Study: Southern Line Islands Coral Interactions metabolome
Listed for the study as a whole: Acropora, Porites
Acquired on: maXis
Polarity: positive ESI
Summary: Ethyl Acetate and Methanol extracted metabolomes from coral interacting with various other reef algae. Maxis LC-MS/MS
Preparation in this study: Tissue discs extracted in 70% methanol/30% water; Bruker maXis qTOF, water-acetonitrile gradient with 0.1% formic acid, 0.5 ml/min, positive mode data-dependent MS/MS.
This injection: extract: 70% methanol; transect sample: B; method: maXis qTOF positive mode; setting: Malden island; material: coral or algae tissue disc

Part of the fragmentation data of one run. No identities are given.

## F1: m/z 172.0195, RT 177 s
<pre>
(116.954 100)
(134.963 52)
(156.995 31)
(152.981 30)
(97.976 27)
(138.975 26)
(109.082 26)
(118.954 26)
(159.063 24)
</pre>

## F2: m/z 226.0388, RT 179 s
<pre>
(156.995 100)
(126.992 70)
(153.939 56)
(125.106 53)
(156.972 51)
(98.979 40)
(120.970 40)
(167.999 40)
(122.989 39)
(138.947 39)
(159.016 39)
(138.987 38)
(166.982 38)
(175.000 38)
</pre>

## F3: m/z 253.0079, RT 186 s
<pre>
(234.990 100)
(198.962 85)
(208.957 41)
(125.002 31)
(183.978 29)
(216.978 29)
(180.952 28)
(200.971 26)
(162.075 26)
(186.966 26)
(237.984 26)
(192.974 25)
(160.942 24)
(165.928 23)
</pre>

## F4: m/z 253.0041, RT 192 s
<pre>
(234.991 100)
(216.977 95)
(198.964 72)
(242.966 39)
(158.953 33)
(199.001 31)
(164.956 30)
(151.002 30)
(251.001 29)
(193.187 26)
(253.008 26)
(182.967 25)
(200.951 24)
(134.971 23)
</pre>

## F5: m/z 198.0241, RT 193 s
<pre>
(175.001 100)
(156.993 86)
(159.000 52)
(177.013 50)
(107.009 46)
(138.975 41)
(176.000 40)
(140.983 39)
(135.015 34)
(152.097 30)
(116.997 29)
(194.945 29)
(122.967 25)
(135.951 25)
</pre>

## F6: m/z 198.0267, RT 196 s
<pre>
(156.993 100)
(175.007 59)
(138.976 51)
(120.975 40)
(139.972 37)
(122.965 35)
(78.083 32)
(140.984 32)
(157.991 30)
(178.017 28)
(113.963 24)
(160.939 24)
(81.872 24)
(107.013 22)
</pre>

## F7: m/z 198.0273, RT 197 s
<pre>
(156.989 100)
(175.002 68)
(120.971 50)
(144.988 36)
(107.012 35)
(176.006 32)
(138.976 32)
(177.013 32)
(94.963 31)
(125.956 31)
(100.949 28)
(121.991 25)
(140.972 25)
(194.945 23)
</pre>

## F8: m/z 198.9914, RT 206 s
<pre>
(120.972 100)
(138.983 93)
(157.007 90)
(175.005 82)
(158.994 77)
(140.982 67)
(156.994 57)
(160.014 53)
(102.967 48)
(122.970 48)
(170.010 48)
(49.995 47)
(121.936 47)
(166.991 46)
</pre>

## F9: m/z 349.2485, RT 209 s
<pre>
(349.244 100)
(110.093 38)
(205.066 33)
(298.214 29)
(231.219 27)
(224.948 25)
(100.069 24)
(268.166 23)
(316.955 23)
(303.937 22)
(120.099 21)
(236.950 21)
(311.936 21)
(158.933 21)
</pre>

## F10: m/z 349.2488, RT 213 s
<pre>
(349.251 100)
(199.985 44)
(248.168 44)
(221.940 43)
(243.907 43)
(186.156 42)
(252.217 41)
(258.947 39)
(159.094 37)
(277.917 36)
(310.941 36)
(246.122 36)
(94.955 35)
(267.163 34)
</pre>

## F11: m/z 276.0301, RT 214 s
<pre>
(234.993 100)
(198.970 43)
(120.103 39)
(95.070 36)
(209.140 36)
(158.038 33)
(218.976 31)
(198.950 30)
(216.984 28)
(175.960 27)
(103.078 27)
(173.123 27)
(212.933 27)
(120.062 26)
</pre>

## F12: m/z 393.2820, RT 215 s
<pre>
(393.278 100)
(149.050 50)
(316.912 27)
(219.147 27)
(220.939 25)
(265.101 24)
(269.180 23)
(280.938 23)
(301.216 23)
(308.157 22)
(178.148 21)
(183.145 21)
(198.931 21)
(271.140 21)
</pre>

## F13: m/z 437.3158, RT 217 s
<pre>
(437.317 100)
(267.173 32)
(120.099 30)
(372.192 30)
(189.114 29)
(283.111 29)
(253.236 28)
(319.970 28)
(359.333 28)
(305.069 27)
(328.111 27)
(306.371 27)
(421.114 27)
(328.930 26)
</pre>

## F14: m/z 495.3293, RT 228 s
<pre>
(495.335 100)
(393.884 35)
(421.960 35)
(440.046 35)
(241.160 33)
(433.308 32)
(129.125 31)
(462.360 31)
(110.091 29)
(282.907 29)
(324.329 29)
(185.160 29)
(235.149 29)
(409.171 29)
</pre>

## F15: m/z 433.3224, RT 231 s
<pre>
(169.163 100)
(120.101 66)
(217.171 64)
(289.226 63)
(286.952 54)
(197.165 53)
(223.908 51)
(329.659 51)
(147.104 50)
(246.059 46)
(245.175 45)
(396.262 43)
(201.118 42)
(129.123 41)
</pre>

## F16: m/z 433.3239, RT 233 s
<pre>
(189.155 100)
(120.102 78)
(169.165 71)
(286.224 64)
(217.173 43)
(126.083 30)
(310.885 30)
(149.139 29)
(286.356 29)
(197.160 28)
(214.161 28)
(219.182 28)
(116.091 27)
(290.945 27)
</pre>

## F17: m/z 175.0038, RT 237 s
<pre>
(175.003 100)
(138.975 70)
(120.972 57)
(111.030 43)
(143.010 37)
(101.968 36)
(157.991 33)
(91.070 31)
(156.990 30)
(166.982 30)
(103.988 25)
(160.139 24)
(105.093 22)
(116.998 22)
</pre>

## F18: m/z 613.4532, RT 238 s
<pre>
(613.451 100)
(585.125 18)
(471.089 16)
(204.130 15)
(508.872 14)
(246.166 13)
(433.739 13)
(555.880 13)
(324.218 13)
(459.881 13)
(302.196 12)
(535.377 12)
(322.257 12)
(134.115 11)
</pre>

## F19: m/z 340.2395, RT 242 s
<pre>
(300.122 100)
(338.141 91)
(177.161 88)
(231.040 86)
(100.130 84)
(233.942 82)
(306.775 82)
(120.101 77)
(249.157 77)
(306.946 77)
(128.130 75)
(322.918 75)
(215.120 74)
(261.967 74)
</pre>

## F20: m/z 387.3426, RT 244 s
<pre>
(205.169 100)
(178.153 63)
(206.169 32)
(205.109 20)
(331.936 19)
(335.912 19)
(198.959 18)
(169.105 18)
(196.165 17)
(240.898 17)
(253.125 17)
(223.188 17)
(129.121 16)
(114.921 15)
</pre>

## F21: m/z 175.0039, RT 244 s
<pre>
(158.998 100)
(175.003 83)
(156.989 68)
(139.977 50)
(121.974 44)
(118.948 42)
(138.989 41)
(134.967 40)
(138.972 37)
(88.889 34)
(122.969 34)
(137.000 34)
(115.075 33)
(120.975 32)
</pre>

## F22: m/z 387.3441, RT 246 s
<pre>
(205.168 100)
(178.152 16)
(206.172 11)
(196.165 3)
(223.189 2)
</pre>

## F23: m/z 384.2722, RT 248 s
<pre>
(205.168 100)
(178.152 15)
(384.275 14)
(183.180 13)
(156.165 6)
(206.173 4)
(191.148 4)
(309.137 3)
(179.158 3)
(229.147 3)
(309.956 3)
(242.243 2)
(291.944 2)
(381.757 2)
</pre>

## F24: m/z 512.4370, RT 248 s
<pre>
(284.247 100)
(171.143 65)
(143.143 29)
(172.142 28)
(258.195 23)
(229.193 20)
(243.111 19)
(144.090 18)
(420.996 17)
(116.093 17)
(227.947 16)
(338.276 16)
(166.168 16)
(362.923 16)
</pre>

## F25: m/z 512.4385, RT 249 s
<pre>
(171.142 100)
(284.249 84)
(143.143 75)
(129.123 50)
(172.142 47)
(285.251 42)
(408.990 31)
(120.102 31)
(199.223 31)
(277.185 30)
(135.010 29)
(342.956 28)
(423.237 28)
(172.098 27)
</pre>

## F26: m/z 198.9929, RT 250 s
<pre>
(158.998 100)
(138.983 66)
(175.004 65)
(140.982 63)
(120.974 58)
(175.032 57)
(156.992 46)
(100.969 41)
(116.997 40)
(150.980 40)
(128.087 39)
(169.113 38)
(155.008 37)
(174.951 35)
</pre>

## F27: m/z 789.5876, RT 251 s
<pre>
(789.584 100)
(693.499 38)
(307.204 36)
(173.081 28)
(226.195 28)
(426.914 28)
(603.345 28)
(555.444 26)
(616.889 26)
(694.359 25)
(308.217 24)
(645.077 22)
(619.874 22)
(321.207 19)
</pre>

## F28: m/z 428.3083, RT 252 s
<pre>
(428.306 100)
(217.201 21)
(278.216 18)
(314.161 18)
(368.163 17)
(136.100 17)
(149.074 17)
(314.913 16)
(328.212 16)
(347.350 16)
(423.725 16)
(184.130 15)
(347.954 15)
(400.194 15)
</pre>

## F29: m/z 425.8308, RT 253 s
<pre>
(145.105 100)
(250.961 98)
(341.281 88)
(345.016 86)
(385.210 86)
(169.131 85)
(232.179 81)
(144.107 78)
(170.101 78)
(166.123 76)
(156.122 75)
(288.248 75)
(341.234 73)
(120.101 69)
</pre>

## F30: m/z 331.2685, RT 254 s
<pre>
(331.268 100)
(242.941 25)
(243.170 21)
(268.962 20)
(260.962 19)
(272.943 18)
(110.089 17)
(193.112 16)
(228.061 16)
(176.100 16)
(299.960 16)
(250.995 15)
(108.103 15)
(233.157 15)
</pre>

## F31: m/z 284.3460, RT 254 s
<pre>
(184.143 100)
(198.163 60)
(185.151 59)
(199.161 53)
(240.216 42)
(107.069 40)
(189.127 39)
(148.886 37)
(182.131 36)
(223.036 34)
(226.165 34)
(172.140 32)
(230.242 31)
(241.222 30)
</pre>

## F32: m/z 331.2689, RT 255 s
<pre>
(331.271 100)
(329.252 82)
(215.932 33)
(213.954 29)
(222.142 28)
(289.267 28)
(269.965 27)
(109.124 26)
(104.130 26)
(184.116 26)
(329.388 25)
(157.044 23)
(158.118 22)
(219.015 22)
</pre>

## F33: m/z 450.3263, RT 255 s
<pre>
(450.322 100)
(333.349 19)
(308.885 18)
(448.315 18)
(260.211 17)
(247.185 16)
(120.103 15)
(380.932 15)
(330.205 14)
(147.109 14)
(221.164 13)
(295.201 13)
(357.284 13)
(434.951 13)
</pre>

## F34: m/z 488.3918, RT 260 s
<pre>
(488.388 100)
(389.920 38)
(239.192 34)
(243.031 34)
(224.158 34)
(333.305 34)
(255.200 32)
(158.106 32)
(456.490 32)
(414.353 31)
(291.244 29)
(321.175 29)
(382.963 28)
(322.879 27)
</pre>

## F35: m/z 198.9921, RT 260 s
<pre>
(120.975 100)
(138.979 90)
(117.013 54)
(140.984 51)
(177.014 43)
(175.006 40)
(153.071 33)
(99.072 30)
(107.009 30)
(118.970 29)
(122.974 28)
(196.016 27)
(171.138 26)
(121.094 22)
</pre>

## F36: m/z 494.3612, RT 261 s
<pre>
(471.487 100)
(458.862 92)
(313.252 85)
(372.441 85)
(271.714 83)
(330.781 81)
(404.038 78)
(446.340 78)
(169.025 76)
(391.269 76)
(441.982 76)
(448.252 76)
(462.262 76)
(136.100 75)
</pre>

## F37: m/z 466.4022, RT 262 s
<pre>
(337.321 100)
(412.361 86)
(320.304 63)
(319.296 55)
(213.204 50)
(443.808 42)
(390.270 41)
(129.123 38)
(304.253 38)
(419.291 37)
(229.200 36)
(442.312 36)
(118.980 34)
(249.035 34)
</pre>

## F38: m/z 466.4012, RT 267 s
<pre>
(412.360 100)
(338.329 84)
(337.313 79)
(130.088 77)
(211.183 72)
(120.100 66)
(228.223 60)
(364.726 57)
(210.175 56)
(254.032 56)
(387.993 54)
(201.977 51)
(304.260 49)
(464.346 49)
</pre>

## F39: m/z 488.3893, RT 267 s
<pre>
(488.384 100)
(158.888 33)
(263.780 33)
(470.394 32)
(428.934 29)
(128.132 29)
(390.927 28)
(485.454 27)
(354.944 27)
(115.058 25)
(471.383 25)
(127.073 24)
(345.671 24)
(365.742 24)
</pre>

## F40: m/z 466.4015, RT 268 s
<pre>
(337.316 100)
(412.358 68)
(199.181 47)
(213.199 44)
(338.311 43)
(201.197 42)
(320.326 35)
(319.293 32)
(185.148 30)
(212.167 28)
(158.118 27)
(170.092 27)
(296.169 27)
(227.182 26)
</pre>

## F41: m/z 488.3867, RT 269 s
<pre>
(488.392 100)
(455.937 53)
(127.053 39)
(120.101 38)
(235.170 37)
(449.166 37)
(242.240 36)
(392.708 36)
(398.977 36)
(268.906 35)
(157.029 34)
(211.185 34)
(234.082 34)
(225.149 34)
</pre>

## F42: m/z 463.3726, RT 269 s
<pre>
(463.377 100)
(337.315 81)
(319.296 69)
(412.357 69)
(413.369 69)
(213.202 52)
(178.159 39)
(201.160 39)
(441.321 39)
(399.283 37)
(276.231 37)
(158.108 36)
(318.871 36)
(130.085 35)
</pre>

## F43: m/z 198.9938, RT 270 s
<pre>
(177.009 100)
(156.991 72)
(175.004 71)
(140.984 59)
(159.000 53)
(96.959 48)
(123.144 47)
(116.997 46)
(139.025 44)
(170.132 44)
(120.972 42)
(193.026 41)
(134.967 40)
(138.975 40)
</pre>

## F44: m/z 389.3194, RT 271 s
<pre>
(389.322 100)
(149.049 30)
(104.079 14)
(146.128 14)
(201.081 14)
(73.076 13)
(281.059 13)
(139.065 13)
(387.299 13)
(222.944 12)
(281.944 12)
(311.142 12)
(167.064 12)
(246.909 11)
</pre>

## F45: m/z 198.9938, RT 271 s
<pre>
(156.995 100)
(177.009 61)
(120.974 57)
(122.968 52)
(158.997 49)
(175.001 41)
(150.985 36)
(175.020 36)
(121.976 34)
(140.980 34)
(161.956 34)
(193.023 34)
(87.987 32)
(138.978 32)
</pre>

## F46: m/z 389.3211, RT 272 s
<pre>
(389.321 100)
(149.043 14)
(272.936 11)
(231.104 10)
(387.350 10)
(316.852 9)
(149.059 9)
(382.005 9)
(260.175 8)
(319.170 8)
(256.174 8)
(263.147 8)
(387.248 7)
(128.094 7)
</pre>

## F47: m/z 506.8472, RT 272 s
<pre>
(351.758 100)
(352.261 62)
(438.070 39)
(466.332 36)
(420.388 36)
(305.299 35)
(144.105 34)
(438.028 34)
(215.193 32)
(237.186 32)
(461.329 32)
(291.169 31)
(352.951 29)
(505.224 29)
</pre>

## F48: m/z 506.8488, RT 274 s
<pre>
(352.257 100)
(351.753 90)
(283.196 41)
(256.188 33)
(136.099 24)
(120.101 24)
(419.319 21)
(352.758 20)
(284.195 16)
(257.214 15)
(420.316 13)
(184.105 13)
(430.388 13)
(398.869 12)
</pre>

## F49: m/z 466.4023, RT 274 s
<pre>
(337.314 100)
(227.185 78)
(412.356 60)
(158.109 50)
(338.322 47)
(413.355 47)
(295.300 45)
(257.236 44)
(187.186 43)
(209.171 39)
(241.235 39)
(395.395 37)
(175.141 34)
(254.282 30)
</pre>

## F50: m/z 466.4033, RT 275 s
<pre>
(337.314 100)
(412.360 69)
(227.217 67)
(338.317 59)
(320.302 43)
(227.181 41)
(147.145 37)
(319.300 36)
(413.360 36)
(158.108 33)
(105.056 25)
(145.127 25)
(213.199 25)
(243.224 24)
</pre>

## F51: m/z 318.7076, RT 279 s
<pre>
(175.113 100)
(121.102 94)
(157.111 92)
(246.974 70)
(120.102 63)
(273.945 63)
(206.173 62)
(316.270 58)
(265.979 57)
(101.971 56)
(240.968 56)
(261.946 56)
(156.102 54)
(246.277 53)
</pre>

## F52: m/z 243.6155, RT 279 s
<pre>
(140.166 100)
(226.216 77)
(180.168 45)
(238.045 39)
(195.020 38)
(178.984 36)
(103.980 35)
(201.079 35)
(136.042 31)
(137.035 31)
(109.118 31)
(113.024 29)
(154.006 28)
(178.148 28)
</pre>

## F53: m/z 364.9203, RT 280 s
<pre>
(140.166 100)
(248.981 46)
(279.985 46)
(347.664 45)
(252.774 43)
(324.289 43)
(176.148 42)
(307.099 42)
(324.949 42)
(363.229 41)
(320.975 39)
(335.226 39)
(139.945 39)
(347.208 39)
</pre>

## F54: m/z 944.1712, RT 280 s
<pre>
(471.338 100)
(894.086 49)
(218.158 47)
(584.512 44)
(221.123 43)
(842.034 42)
(556.756 41)
(147.095 38)
(686.016 38)
(803.402 37)
(236.179 36)
(542.366 36)
(537.445 34)
(814.862 34)
</pre>

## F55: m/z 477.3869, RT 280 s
<pre>
(477.385 100)
(338.979 54)
(392.257 45)
(415.666 41)
(359.027 38)
(137.117 37)
(475.431 35)
(312.132 33)
(417.360 33)
(220.913 32)
(253.151 32)
(475.297 32)
(127.060 31)
(357.927 31)
</pre>

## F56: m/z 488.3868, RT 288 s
<pre>
(488.389 100)
(470.379 14)
(184.109 13)
(359.933 11)
(413.341 11)
(184.132 11)
(185.141 11)
(366.934 10)
(393.367 9)
(398.873 9)
(254.873 9)
(380.424 9)
(365.780 9)
(370.922 9)
</pre>

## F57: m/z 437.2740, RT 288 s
<pre>
(437.273 100)
(127.058 38)
(113.061 36)
(333.923 35)
(403.182 35)
(139.053 34)
(315.907 32)
(431.508 30)
(110.888 30)
(163.100 30)
(279.945 30)
(421.290 30)
(155.030 29)
(265.150 29)
</pre>

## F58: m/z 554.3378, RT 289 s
<pre>
(277.230 100)
(231.220 56)
(278.236 40)
(135.078 40)
(351.285 35)
(352.283 31)
(104.128 27)
(147.148 25)
(295.252 24)
(171.915 23)
(526.365 23)
(415.720 22)
(319.312 22)
(193.153 21)
</pre>

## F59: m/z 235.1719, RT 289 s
<pre>
(198.965 100)
(153.818 58)
(139.013 55)
(140.999 52)
(148.103 50)
(152.963 45)
(185.003 44)
(150.990 42)
(191.054 41)
(157.002 40)
(201.146 38)
(157.047 36)
(101.968 32)
(121.017 31)
</pre>

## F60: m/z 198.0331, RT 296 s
<pre>
(140.985 100)
(138.980 96)
(156.991 96)
(175.006 92)
(159.007 65)
(177.020 63)
(75.971 58)
(164.007 53)
(137.009 47)
(107.010 45)
(120.977 45)
(148.989 43)
(139.981 41)
(152.978 39)
</pre>

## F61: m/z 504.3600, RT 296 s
<pre>
(504.362 100)
(367.674 42)
(119.111 41)
(234.173 40)
(372.430 38)
(437.229 38)
(117.075 38)
(380.342 38)
(471.396 37)
(206.094 35)
(184.081 35)
(257.182 35)
(286.993 35)
(407.747 35)
</pre>

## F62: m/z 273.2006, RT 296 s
<pre>
(234.999 100)
(216.143 87)
(244.179 84)
(222.187 81)
(226.225 72)
(235.172 71)
(196.061 69)
(238.974 69)
(159.111 66)
(223.194 66)
(256.149 66)
(228.043 65)
(244.980 65)
(248.153 65)
</pre>

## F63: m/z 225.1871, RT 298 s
<pre>
(101.967 100)
(166.988 74)
(157.003 49)
(120.975 45)
(138.991 44)
(149.015 42)
(185.000 41)
(122.044 39)
(175.016 39)
(211.041 36)
(114.976 33)
(195.036 33)
(153.086 32)
(213.099 32)
</pre>

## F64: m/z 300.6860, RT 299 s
<pre>
(194.931 100)
(192.123 87)
(127.060 85)
(143.043 81)
(164.101 76)
(244.181 75)
(100.091 74)
(270.947 74)
(141.072 72)
(230.968 72)
(142.110 69)
(199.001 68)
(217.133 68)
(158.941 66)
</pre>

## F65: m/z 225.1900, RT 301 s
<pre>
(120.973 100)
(175.020 89)
(208.053 44)
(157.004 36)
(107.116 35)
(149.052 34)
(166.990 34)
(150.055 33)
(148.973 32)
(162.019 32)
(70.901 31)
(140.987 31)
(101.967 30)
(158.998 28)
</pre>

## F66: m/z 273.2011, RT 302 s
<pre>
(137.095 100)
(98.009 87)
(127.033 84)
(253.182 80)
(153.071 79)
(107.110 77)
(157.082 77)
(216.975 77)
(184.990 75)
(185.174 75)
(232.966 75)
(192.137 74)
(234.993 74)
(215.187 72)
</pre>

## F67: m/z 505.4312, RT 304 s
<pre>
(505.429 100)
(144.112 8)
(388.667 8)
(150.130 7)
(236.167 7)
(488.401 7)
(444.328 6)
(486.338 6)
(130.871 6)
(237.027 6)
(334.928 6)
(240.033 5)
(266.227 5)
(140.062 5)
</pre>

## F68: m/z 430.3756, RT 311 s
<pre>
(337.316 100)
(227.183 96)
(209.169 79)
(319.300 70)
(158.110 68)
(412.365 60)
(320.303 47)
(213.169 40)
(183.146 38)
(199.184 37)
(241.242 36)
(119.107 34)
(173.162 34)
(277.246 34)
</pre>

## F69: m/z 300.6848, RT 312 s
<pre>
(244.181 100)
(135.076 91)
(162.121 72)
(255.194 68)
(164.982 62)
(289.680 62)
(207.938 60)
(144.090 59)
(188.120 59)
(210.140 58)
(242.172 56)
(146.145 55)
(227.121 55)
(294.165 55)
</pre>

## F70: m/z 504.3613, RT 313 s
<pre>
(504.359 100)
(402.675 25)
(269.716 23)
(360.398 22)
(326.133 22)
(394.908 22)
(337.980 21)
(378.799 21)
(109.120 20)
(303.986 20)
(211.105 20)
(419.148 20)
(367.190 19)
(469.471 19)
</pre>

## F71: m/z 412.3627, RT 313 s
<pre>
(119.108 100)
(325.215 59)
(361.676 55)
(271.704 52)
(107.996 51)
(180.959 50)
(310.156 50)
(312.214 50)
(378.028 49)
(252.170 47)
(140.187 46)
(401.226 46)
(390.172 45)
(227.157 44)
</pre>

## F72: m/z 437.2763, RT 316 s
<pre>
(437.279 100)
(303.173 28)
(159.126 27)
(333.949 23)
(201.160 22)
(337.954 21)
(245.164 19)
(123.102 19)
(370.926 19)
(139.121 18)
(276.195 18)
(318.942 18)
(346.164 18)
(392.921 17)
</pre>

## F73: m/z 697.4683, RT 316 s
<pre>
(697.475 100)
(695.459 52)
(207.144 24)
(618.913 22)
(305.191 21)
(498.100 19)
(389.398 18)
(410.062 18)
(695.545 18)
(161.121 16)
(347.146 16)
(405.997 16)
(652.464 16)
(414.349 15)
</pre>

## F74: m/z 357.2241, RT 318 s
<pre>
(156.062 100)
(293.107 67)
(141.077 46)
(194.123 44)
(332.278 43)
(131.030 41)
(287.074 41)
(163.103 41)
(298.197 37)
(177.158 36)
(221.158 35)
(239.223 35)
(289.114 35)
(175.182 33)
</pre>

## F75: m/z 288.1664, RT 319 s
<pre>
(145.150 100)
(183.102 92)
(199.150 68)
(237.145 56)
(219.132 46)
(222.992 46)
(119.888 44)
(175.001 44)
(123.104 42)
(165.082 41)
(201.119 41)
(231.153 41)
(160.163 39)
(253.236 39)
</pre>

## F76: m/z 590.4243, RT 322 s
<pre>
(184.107 100)
(503.371 29)
(120.110 29)
(414.029 29)
(427.453 29)
(357.227 27)
(406.386 27)
(192.979 27)
(405.384 26)
(258.157 25)
(473.313 25)
(127.113 24)
(377.464 24)
(250.217 23)
</pre>

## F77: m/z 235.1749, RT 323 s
<pre>
(198.968 100)
(119.106 74)
(107.106 69)
(120.997 66)
(137.060 65)
(153.096 62)
(136.949 60)
(146.099 57)
(120.978 55)
(193.206 55)
(183.097 54)
(136.100 52)
(210.992 52)
(183.949 49)
</pre>

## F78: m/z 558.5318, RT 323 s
<pre>
(184.112 100)
(127.056 81)
(241.216 79)
(384.968 68)
(479.003 68)
(435.013 65)
(556.442 65)
(336.675 64)
(348.304 63)
(357.224 61)
(307.208 60)
(496.866 59)
(157.149 57)
(341.259 57)
</pre>

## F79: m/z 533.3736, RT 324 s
<pre>
(533.375 100)
(250.220 60)
(219.124 53)
(275.973 40)
(368.721 40)
(95.031 37)
(378.931 37)
(145.136 36)
(335.103 36)
(483.032 35)
(351.427 34)
(423.905 32)
(465.340 32)
(371.712 32)
</pre>

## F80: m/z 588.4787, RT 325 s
<pre>
(184.108 100)
(503.365 56)
(331.334 49)
(588.483 46)
(546.469 36)
(418.387 34)
(217.081 31)
(179.174 30)
(184.146 30)
(504.384 29)
(179.013 29)
(586.441 28)
(425.431 27)
(448.903 27)
</pre>

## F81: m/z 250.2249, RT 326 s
<pre>
(234.998 100)
(216.979 40)
(199.096 30)
(91.002 30)
(105.089 30)
(239.005 30)
(157.017 29)
(139.065 29)
(121.120 27)
(123.064 26)
(204.158 26)
(134.964 26)
(179.066 26)
(212.969 26)
</pre>

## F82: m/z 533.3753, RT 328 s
<pre>
(533.373 100)
(384.847 29)
(364.886 28)
(251.232 26)
(368.293 26)
(443.377 26)
(428.961 25)
(317.189 24)
(232.143 23)
(332.180 23)
(366.931 23)
(190.197 22)
(484.459 22)
(158.933 22)
</pre>

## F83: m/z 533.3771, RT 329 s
<pre>
(533.375 100)
(346.219 26)
(471.898 21)
(195.142 20)
(459.391 20)
(127.096 19)
(367.163 19)
(72.885 18)
(123.064 18)
(324.917 18)
(375.949 18)
(396.262 18)
(516.299 18)
(305.153 17)
</pre>

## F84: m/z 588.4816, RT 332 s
<pre>
(184.109 100)
(503.378 51)
(405.378 45)
(331.323 41)
(544.459 39)
(588.484 31)
(485.363 24)
(289.273 24)
(438.277 22)
(396.797 20)
(104.128 17)
(349.351 17)
(105.125 15)
(125.037 15)
</pre>

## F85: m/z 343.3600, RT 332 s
<pre>
(240.277 100)
(163.147 18)
(165.184 17)
(141.074 16)
(174.890 16)
(129.123 16)
(183.213 16)
(207.015 16)
(159.023 15)
(335.300 15)
(155.095 15)
(289.182 14)
(280.925 14)
(165.115 13)
</pre>

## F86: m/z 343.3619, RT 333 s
<pre>
(240.278 100)
(109.128 13)
(183.213 12)
(174.188 11)
(223.917 11)
(241.281 11)
(143.041 10)
(149.040 10)
(215.222 10)
(273.983 10)
(154.983 10)
(222.169 10)
(238.925 10)
(171.063 10)
</pre>

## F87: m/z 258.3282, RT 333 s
<pre>
(234.987 100)
(172.095 88)
(203.204 86)
(119.109 83)
(198.956 77)
(174.156 73)
(179.026 72)
(109.126 70)
(256.175 70)
(107.106 67)
(135.105 67)
(212.182 66)
(242.991 66)
(199.971 61)
</pre>

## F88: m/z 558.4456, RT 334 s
<pre>
(184.108 100)
(202.107 86)
(228.064 74)
(226.156 66)
(437.324 64)
(385.214 61)
(497.367 61)
(316.225 57)
(331.255 57)
(511.264 57)
(304.232 53)
(450.205 53)
(287.188 50)
(431.516 49)
</pre>

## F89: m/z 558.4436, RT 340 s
<pre>
(558.444 100)
(514.440 8)
(467.388 6)
(530.443 5)
(515.448 5)
(424.897 5)
(417.913 4)
(104.130 4)
(513.521 4)
(446.833 4)
(305.314 4)
(345.235 4)
(385.257 4)
(107.073 4)
</pre>

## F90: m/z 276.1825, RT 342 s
<pre>
(131.028 100)
(156.065 89)
(137.083 76)
(234.996 68)
(216.980 67)
(133.125 63)
(141.098 53)
(150.965 52)
(124.033 51)
(208.139 50)
(274.336 49)
(245.083 48)
(64.063 47)
(173.865 47)
</pre>

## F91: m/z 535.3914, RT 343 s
<pre>
(535.391 100)
(533.376 74)
(533.436 26)
(104.125 19)
(479.310 14)
(289.180 10)
(344.215 10)
(273.278 10)
(280.102 10)
(357.720 10)
(175.009 9)
(361.090 9)
(475.177 9)
(169.049 9)
</pre>
